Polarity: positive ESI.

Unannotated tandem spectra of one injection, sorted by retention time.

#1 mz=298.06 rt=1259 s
281.04   82%
280.15   100%
278.97   13%
262.88   72%
245.12   32%
210.43   5%
197.05   7%
184.95   6%
179.12   4%
174.93   7%
152.98   5%
142.93   9%
138.71   6%
124.54   5%

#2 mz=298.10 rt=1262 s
281.03   75%
280.10   100%
278.82   5%
263.92   5%
263.06   91%
262.16   9%
245.03   27%
211.11   7%
202.94   5%
198.96   7%
196.99   6%
178.91   9%
168.88   7%
164.86   7%
161.00   5%
156.66   5%
142.96   9%
138.70   7%

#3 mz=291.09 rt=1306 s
228.73   6%
150.94   100%
132.82   11%
88.92   10%

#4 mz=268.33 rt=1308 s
268.25   100%
258.95   11%
251.25   25%
249.92   35%
249.08   43%
239.28   13%
233.26   11%
232.61   50%
223.88   13%
210.77   27%
210.17   22%
174.24   30%
158.95   25%
147.05   14%
137.30   11%
136.37   12%
106.86   20%
90.97   47%

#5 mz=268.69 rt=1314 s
254.29   26%
251.18   100%
249.72   9%
240.00   9%
233.02   25%
222.06   24%
197.91   4%
170.13   4%
155.77   10%
152.90   17%
150.51   16%
81.25   12%

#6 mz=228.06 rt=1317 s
228.16   100%
190.54   5%
158.03   5%
155.54   3%
144.25   4%
143.63   4%
130.18   3%
123.12   3%
115.85   8%
102.05   62%
100.08   4%
96.88   4%
88.01   43%
70.94   7%
67.73   4%

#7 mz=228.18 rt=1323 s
228.14   100%
211.99   10%
210.14   7%
201.14   10%
198.23   4%
185.62   4%
158.45   6%
156.59   7%
155.39   8%
144.13   8%
142.91   7%
130.02   8%
116.04   12%
111.00   4%
101.98   26%
97.33   5%
88.03   59%
74.06   6%

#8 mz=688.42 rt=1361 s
682.74   47%
664.32   10%
658.93   7%
657.35   35%
655.20   100%
642.43   41%
628.76   25%
525.57   63%
457.98   18%

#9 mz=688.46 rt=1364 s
688.74   18%
671.23   100%
670.12   8%
651.37   11%
627.06   10%
550.89   4%
526.17   5%
520.96   5%
503.39   7%
484.54   17%
396.49   4%
308.88   5%
301.13   6%
300.22   7%

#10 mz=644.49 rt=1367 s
644.43   100%
627.22   74%
538.86   3%
300.39   3%

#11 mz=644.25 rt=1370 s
644.55   82%
642.45   11%
627.33   100%
625.29   7%
481.36   9%
459.22   9%
453.11   5%
441.06   9%
256.91   4%

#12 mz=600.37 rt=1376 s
600.51   37%
590.57   23%
583.21   100%
352.98   27%
309.12   13%

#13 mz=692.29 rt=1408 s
692.61   46%
682.88   12%
673.54   100%
563.16   56%
505.10   23%
422.12   7%
415.17   21%
398.67   12%
381.56   18%
311.08   14%
307.01   8%
222.38   6%
220.36   18%
218.70   14%

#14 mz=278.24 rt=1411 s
278.14   56%
167.11   7%
166.06   100%

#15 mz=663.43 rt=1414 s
663.47   53%
607.24   100%
551.26   27%

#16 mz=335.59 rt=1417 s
290.81   5%
273.34   8%
229.08   15%
225.84   13%
194.93   100%
176.85   9%
151.06   5%
132.97   26%
132.17   5%

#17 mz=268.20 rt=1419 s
251.06   100%
250.31   4%
233.06   63%
197.96   5%
176.93   7%
149.03   11%
141.98   5%
136.95   6%
110.75   4%
94.98   4%

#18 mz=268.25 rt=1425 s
250.96   100%
250.03   7%
233.08   97%
211.92   5%
197.98   14%
176.96   6%
170.01   7%
156.05   4%
150.91   4%
149.02   9%
137.15   6%
135.10   7%
127.82   6%
111.02   7%

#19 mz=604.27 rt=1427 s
417.10   25%
311.16   100%
238.86   81%
222.90   19%

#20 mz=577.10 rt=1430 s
560.43   100%
446.31   75%
350.35   47%

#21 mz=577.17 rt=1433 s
577.43   100%
420.08   2%
415.15   8%
298.97   4%
278.71   1%
194.92   2%

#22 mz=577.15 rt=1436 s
577.51   100%
475.65   1%
421.11   1%
415.14   3%

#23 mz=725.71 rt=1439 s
725.51   100%
706.69   7%
697.41   2%
681.01   8%
599.37   2%
484.20   14%
397.16   6%

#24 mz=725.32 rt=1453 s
725.47   100%
706.32   2%
665.45   3%
622.67   1%
609.31   2%
548.10   1%
438.28   1%
426.60   1%
417.19   1%

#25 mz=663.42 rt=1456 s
663.57   50%
607.23   100%
551.14   39%
495.21   4%

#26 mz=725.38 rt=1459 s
725.62   100%
688.41   1%
666.43   1%
467.01   1%
438.77   9%
437.23   2%
420.22   4%
411.06   1%
379.17   5%
340.74   1%

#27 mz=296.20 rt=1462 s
296.34   16%
280.86   4%
278.95   100%
277.74   22%
261.08   8%
260.15   5%
242.89   5%
205.60   4%
183.85   9%
152.97   5%

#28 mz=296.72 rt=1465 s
292.05   12%
290.32   7%
279.12   100%
278.47   29%
261.08   7%
244.00   4%
243.12   10%
241.36   9%
220.23   6%
219.11   6%
181.21   10%
164.97   5%
158.80   26%
140.88   6%
134.86   12%
126.63   8%

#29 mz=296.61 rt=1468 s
279.03   100%
277.71   12%
261.02   14%
232.85   11%
197.04   4%
195.10   4%
183.90   5%
128.42   6%

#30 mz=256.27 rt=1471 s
256.21   100%
240.10   3%
212.63   2%
199.96   1%
171.90   2%
157.90   1%
144.36   5%
135.06   3%
111.20   2%
102.08   26%
100.15   1%
88.19   9%
73.74   1%
